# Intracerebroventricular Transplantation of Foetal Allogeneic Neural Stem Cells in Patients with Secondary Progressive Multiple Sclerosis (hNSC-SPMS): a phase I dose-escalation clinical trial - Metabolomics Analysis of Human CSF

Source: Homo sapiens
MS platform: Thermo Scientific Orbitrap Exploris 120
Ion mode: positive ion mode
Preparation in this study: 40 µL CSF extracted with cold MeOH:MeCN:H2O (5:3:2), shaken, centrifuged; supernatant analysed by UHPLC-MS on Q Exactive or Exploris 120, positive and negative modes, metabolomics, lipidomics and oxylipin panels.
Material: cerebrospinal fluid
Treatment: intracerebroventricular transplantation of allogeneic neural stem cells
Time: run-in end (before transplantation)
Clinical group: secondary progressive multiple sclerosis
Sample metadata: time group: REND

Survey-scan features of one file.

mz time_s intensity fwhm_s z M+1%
391.0916 131 1.7e5 1 - -
174.1277 131 1.5e5 6 - -
292.2272 131 1.5e5 4 - -
641.1560 131 1.5e5 2 - -
374.0794 131 1.4e5 1 - -
151.1118 131 1.3e5 1 - -
243.5220 131 9.8e4 2 - -
135.0790 131 8.6e4 1 - -
696.1150 131 7.3e4 5 - -
422.2879 131 5.9e4 6 - -
283.1903 131 5.1e4 2 - -
279.2319 131 4.1e4 4 - -
295.1905 132 6.2e5 1 - -
277.1774 132 3.7e5 1 - -
255.1954 132 2.4e5 2 - -
573.1687 132 1.9e5 2 - -
709.1475 132 1.4e5 5 - -
746.4248 132 1.3e5 2 1 56
179.0927 132 1.3e5 2 - -
473.2642 132 1.2e5 2 - -
68.9935 132 1.1e5 2 - -
495.1522 132 1.1e5 2 - -
163.0979 132 1.0e5 1 - -
80.0369 132 1.0e5 2 - -
69.0447 132 8.2e4 2 - -
237.1849 132 7.9e4 3 - -
481.0610 132 6.2e4 2 - -
402.2618 132 4.5e4 2 - -
80.0495 132 2.5e5 2 - -
310.2378 132 1.7e5 3 - -
677.4501 132 6.8e4 2 - -
333.2229 132 5.9e4 4 - -
90.9768 132 7.8e5 3 - -
116.0528 132 7.0e5 1 - -
924.2705 132 6.3e5 4 1 83
185.1356 132 5.7e5 1 - -
286.1438 132 4.7e5 1 - -
171.1380 132 3.7e5 1 - -
167.1251 132 3.5e5 1 - -
113.0711 132 3.2e5 1 - -
124.0870 132 3.2e5 1 - -
83.0605 132 2.6e5 1 - -
450.2907 132 1.4e5 2 1 48
87.0918 132 9.5e4 2 - -
153.1274 132 6.5e4 2 - -
313.1985 132 6.1e4 1 - -
703.5754 132 4.4e4 2 - -
786.1837 132 4.4e4 3 - -
611.1851 132 4.1e4 3 - -
853.2313 132 4.1e4 2 - -
423.1991 133 3.4e5 1 - -
216.9227 133 2.6e5 14 - -
784.1863 133 2.6e5 5 - -
305.2088 133 1.0e5 1 - -
352.8976 133 8.8e4 13 - -
889.2331 133 6.2e4 9 - -
384.8267 133 5.9e4 2 - -
77.9987 133 5.3e4 4 - -
172.9563 133 5.2e4 2 - -
474.9402 133 4.0e4 2 - -
413.2875 133 4.5e5 1 1 20
411.2718 133 1.0e5 3 - -
704.1933 133 1.0e5 4 1 61
440.8693 133 8.9e4 5 - -
373.2948 133 7.7e4 2 - -
797.1623 133 5.6e4 3 - -
393.3302 133 5.4e4 2 - -
669.1563 133 4.8e4 4 1 57
945.1999 133 4.8e4 3 - -
464.1307 133 4.2e4 2 - -
929.2260 133 7.5e5 5 1 82
263.0815 133 2.3e5 1 - -
201.1849 133 9.5e4 1 - -
710.1489 133 7.4e4 5 1 71
298.3469 133 5.5e4 2 - -
335.2193 133 5.5e4 5 - -
293.1723 133 5.5e4 2 - -
256.1908 133 4.9e4 1 - -
857.1856 133 4.7e4 4 - -
188.0921 133 5.0e5 1 - -
585.2712 133 3.4e5 1 - -
332.2197 133 2.6e5 3 - -
269.1723 133 2.5e5 1 - -
304.8943 133 2.0e5 5 - -
167.0554 133 1.4e5 1 - -
149.0449 133 1.1e5 1 - -
785.1473 133 9.3e4 7 - -
278.1727 133 9.2e4 1 - -
190.0713 133 9.0e4 1 - -
786.1475 133 8.0e4 5 - -
189.0917 133 4.9e4 1 - -
283.1904 133 4.2e4 1 - -
305.1723 134 2.3e5 1 - -
179.1066 134 1.8e5 1 - -
250.1186 134 1.6e5 1 - -
137.1325 134 1.1e5 1 - -
303.1203 134 9.2e4 1 - -
323.1465 134 2.1e5 2 1 15
212.2009 134 2.8e5 1 - -
369.2612 134 2.6e5 2 1 19
278.2091 134 2.6e5 2 1 15
451.2092 134 2.5e5 1 1 26
256.2271 134 2.2e5 2 1 17
435.1780 134 1.2e5 2 - -
329.2686 134 1.1e5 1 - -
429.2274 134 4.4e4 1 - -
353.2299 135 1.0e5 3 - -
407.1830 135 5.7e5 1 - -
318.2404 135 3.8e5 1 1 20
290.2091 135 3.5e5 1 - -
385.2010 135 1.7e5 1 - -
268.2272 135 1.6e5 1 - -
327.1779 135 5.2e4 1 - -
278.2479 135 3.1e5 1 1 20
281.1384 135 2.1e5 1 - -
275.1254 135 6.3e4 1 - -
307.2243 135 6.2e4 1 - -
257.1148 136 2.2e5 1 - -
235.1329 136 1.7e5 1 - -
505.0869 136 8.7e4 4 - -
253.1799 136 5.6e4 1 - -
132.5313 136 5.5e4 10 - -
243.0839 136 4.7e4 1 - -
298.0816 136 6.8e5 1 - -
224.0633 136 6.1e5 1 - -
288.2534 136 4.8e5 1 - -
299.0618 136 4.7e5 1 - -
234.1619 136 4.5e5 1 1 11
281.0511 136 2.3e5 1 - -
322.0777 136 1.8e5 1 - -
307.2479 136 1.4e5 1 - -
390.9943 136 1.3e5 1 - -
369.0123 136 1.1e5 1 - -
310.2353 136 1.1e5 1 - -
186.9810 136 1.0e5 1 - -
264.0902 136 9.4e4 1 - -
140.0683 136 9.2e4 3 - -
336.2510 136 8.3e4 1 - -
458.9818 136 7.9e4 1 - -
324.2744 136 7.6e4 1 - -
410.0155 136 7.0e4 1 - -
655.3154 136 6.0e4 2 - -
835.6671 136 5.8e4 3 - -
787.1450 136 5.1e4 5 1 44
371.3268 136 5.0e4 2 - -
200.0005 136 4.6e4 2 - -
677.3289 136 4.2e4 2 - -
141.9586 136 7.2e5 2 - -
337.1046 136 3.6e5 1 - -
159.9692 136 2.0e5 1 - -
338.0740 136 1.8e5 1 - -
198.1852 136 1.5e5 1 - -
339.0718 136 1.4e5 1 - -
180.9898 136 1.3e5 2 - -
392.3136 136 1.0e5 2 1 22
315.0930 136 9.0e4 1 - -
332.1196 136 8.7e4 1 - -
352.3210 136 7.7e4 2 - -
373.2559 136 7.5e4 1 - -
138.9954 136 7.2e4 1 - -
139.9880 136 6.1e4 4 - -
782.5682 136 6.0e4 3 1 55
833.6515 136 5.7e4 4 - -
181.9882 136 5.4e4 2 - -
139.9633 136 4.0e4 1 - -
367.2455 136 7.9e5 2 1 19
113.0711 136 4.2e5 1 - -
249.1825 136 3.8e5 1 - -
83.0604 136 3.2e5 2 - -
124.0871 136 3.1e5 1 - -
327.2530 136 1.7e5 2 1 19
87.0918 136 1.4e5 2 - -
307.1880 136 1.3e5 2 - -
179.1542 136 1.1e5 2 - -
347.1830 136 7.6e4 1 - -
259.1668 136 5.9e4 2 - -
934.2236 136 5.2e4 5 - -
179.0926 136 5.0e4 2 - -
345.2636 136 4.5e4 2 - -
285.2036 137 4.0e5 1 - -
109.0226 137 3.0e5 6 - -
180.0807 137 1.4e5 1 - -
402.3579 137 1.3e5 3 1 16
313.2350 137 1.0e5 2 - -
451.2092 137 9.7e4 1 - -
433.0475 137 4.8e4 2 - -
733.4851 137 4.0e4 7 - -
299.2581 137 2.1e5 1 - -
214.1260 137 1.8e5 1 - -
277.1774 137 1.6e5 1 - -
281.2475 137 1.3e5 1 - -
237.1849 137 5.4e4 2 - -
415.0367 137 4.8e4 3 - -
264.0354 137 4.8e5 1 - -
361.2326 137 3.6e5 1 - -
284.5486 137 2.3e5 1 2 24
481.0606 137 1.5e5 1 - -
512.9980 137 8.3e4 1 - -
845.1131 137 6.0e4 2 1 63
210.1852 137 5.7e4 1 - -
